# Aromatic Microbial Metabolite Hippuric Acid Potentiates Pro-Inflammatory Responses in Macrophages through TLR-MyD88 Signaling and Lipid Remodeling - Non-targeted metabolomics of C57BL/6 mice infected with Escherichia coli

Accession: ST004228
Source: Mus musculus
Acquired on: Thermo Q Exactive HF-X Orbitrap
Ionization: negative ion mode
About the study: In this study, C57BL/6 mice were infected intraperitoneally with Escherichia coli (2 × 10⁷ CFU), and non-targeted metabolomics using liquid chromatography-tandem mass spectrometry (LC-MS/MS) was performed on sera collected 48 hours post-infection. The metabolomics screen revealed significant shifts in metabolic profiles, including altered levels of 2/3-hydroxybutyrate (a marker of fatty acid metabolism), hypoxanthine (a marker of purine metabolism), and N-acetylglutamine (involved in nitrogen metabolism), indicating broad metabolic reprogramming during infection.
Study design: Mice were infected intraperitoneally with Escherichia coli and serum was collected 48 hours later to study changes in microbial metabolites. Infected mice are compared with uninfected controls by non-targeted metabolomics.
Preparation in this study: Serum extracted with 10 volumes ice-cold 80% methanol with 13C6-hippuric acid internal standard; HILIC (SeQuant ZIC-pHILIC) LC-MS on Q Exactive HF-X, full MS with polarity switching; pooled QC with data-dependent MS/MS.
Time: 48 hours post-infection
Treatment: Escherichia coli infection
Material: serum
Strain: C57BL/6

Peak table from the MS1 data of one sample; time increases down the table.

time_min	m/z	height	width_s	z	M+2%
2.74	185.0819	3.9e5	25	-	-
2.74	423.2521	3.0e5	23	-	-
2.74	492.2501	2.9e5	16	-	-
2.76	476.2787	3.8e6	28	-	-
2.76	177.0227	3.7e6	4	-	-
2.76	125.0545	3.0e6	4	-	-
2.76	147.0663	2.7e6	12	-	-
2.76	257.1760	2.3e6	6	-	-
2.76	468.2497	1.7e6	22	-	-
2.76	452.2788	1.6e6	18	-	-
2.76	488.2789	1.5e6	20	1	-
2.76	178.5811	1.4e6	8	-	-
2.76	501.2823	1.4e6	26	1	-
2.76	202.1086	1.4e6	7	-	-
2.76	377.1972	1.3e6	12	-	-
2.76	128.0842	1.3e6	6	-	-
2.76	492.3101	1.2e6	23	-	-
2.76	363.2180	1.2e6	19	-	-
2.76	365.2335	1.1e6	19	1	-
2.76	358.1697	1.1e6	6	-	-
2.76	180.0194	1.0e6	32	-	-
2.76	145.0506	9.7e5	8	-	-
2.76	570.3422	8.5e5	34	-	-
2.76	75.0137	8.0e5	11	-	-
2.76	483.2522	7.8e5	17	-	-
2.76	478.2944	7.4e5	30	1	-
2.76	285.2072	6.7e5	22	-	-
2.76	127.0400	6.6e5	11	-	-
2.76	171.1027	6.4e5	20	-	-
2.76	509.2397	6.3e5	6	-	-
2.76	127.0496	6.2e5	4	-	-
2.76	99.0451	6.1e5	17	-	-
2.76	349.2386	5.4e5	6	-	-
2.76	159.1027	4.6e5	19	-	-
2.76	216.1242	4.4e5	9	-	-
2.76	165.0557	4.0e5	16	-	-
2.76	208.0650	3.5e5	6	-	-
2.76	139.0830	3.1e5	31	-	-
2.76	187.0977	2.8e5	20	-	-
2.76	170.1187	2.3e5	23	-	-
2.78	295.1187	3.5e6	3	-	-
2.78	127.0764	3.5e6	4	-	-
2.78	537.2348	3.3e6	4	-	-
2.78	255.1603	3.2e6	4	-	-
2.78	171.0564	3.1e6	3	-	-
2.78	264.1371	3.0e6	6	-	-
2.78	125.0243	2.9e6	4	-	-
2.78	525.2710	2.3e6	6	1	-
2.78	469.1008	1.9e6	7	-	-
2.78	78.9590	1.4e6	41	-	-
2.78	537.0273	1.3e6	3	-	-
2.78	167.0713	1.2e6	3	-	-
2.78	379.2128	1.2e6	8	-	-
2.78	447.2063	1.2e6	4	-	-
2.78	619.2899	1.1e6	23	-	-
2.78	423.0022	1.0e6	3	-	-
2.78	143.0349	9.9e5	6	-	-
2.78	361.2025	9.5e5	6	-	-
2.78	348.1568	8.1e5	3	-	-
2.78	480.1096	7.6e5	7	-	-
2.78	523.2557	7.5e5	4	-	-
2.78	125.0607	7.5e5	7	-	-
2.78	159.0663	7.3e5	7	-	-
2.78	152.0717	7.1e5	7	-	-
2.78	227.1403	6.8e5	4	-	-
2.78	468.1045	6.7e5	7	-	-
2.78	113.0244	6.5e5	8	-	-
2.78	395.1003	6.1e5	7	-	-
2.78	99.0088	5.9e5	8	-	-
2.78	155.1078	5.9e5	30	-	-
2.78	157.0870	5.6e5	17	-	-
2.78	173.0819	5.3e5	4	-	-
2.78	243.1240	5.2e5	8	-	-
2.78	490.2944	4.7e5	32	-	-
2.78	311.2231	4.7e5	31	-	-
2.78	170.0823	4.6e5	7	-	-
2.78	526.2849	3.7e5	25	-	-
2.78	425.2313	3.4e5	6	-	-
2.78	136.0403	2.8e5	15	-	-
2.78	339.2001	2.7e5	25	-	-
2.78	162.0230	2.6e5	12	-	-
2.80	381.2285	3.9e6	4	1	-
2.80	229.0578	3.4e6	6	-	-
2.80	214.0769	3.3e6	3	-	-
2.80	443.1562	3.2e6	3	-	-
2.80	439.1978	2.7e6	4	1	-
2.80	441.2132	2.5e6	4	-	-
2.80	241.0927	2.3e6	3	-	-
2.80	245.0933	2.1e6	3	-	-
2.80	222.1186	2.1e6	4	-	-
2.80	277.1116	1.7e6	4	-	-
2.80	267.1239	1.6e6	4	-	-
2.80	445.2444	1.3e6	4	-	-
2.80	229.1194	1.2e6	4	-	-
2.80	175.0975	1.2e6	4	-	-
2.80	345.1378	1.1e6	3	-	-
2.80	539.2506	9.6e5	6	-	-
2.80	230.1033	9.2e5	4	-	-
2.80	349.2021	8.9e5	3	-	-
2.80	541.2661	8.8e5	4	-	-
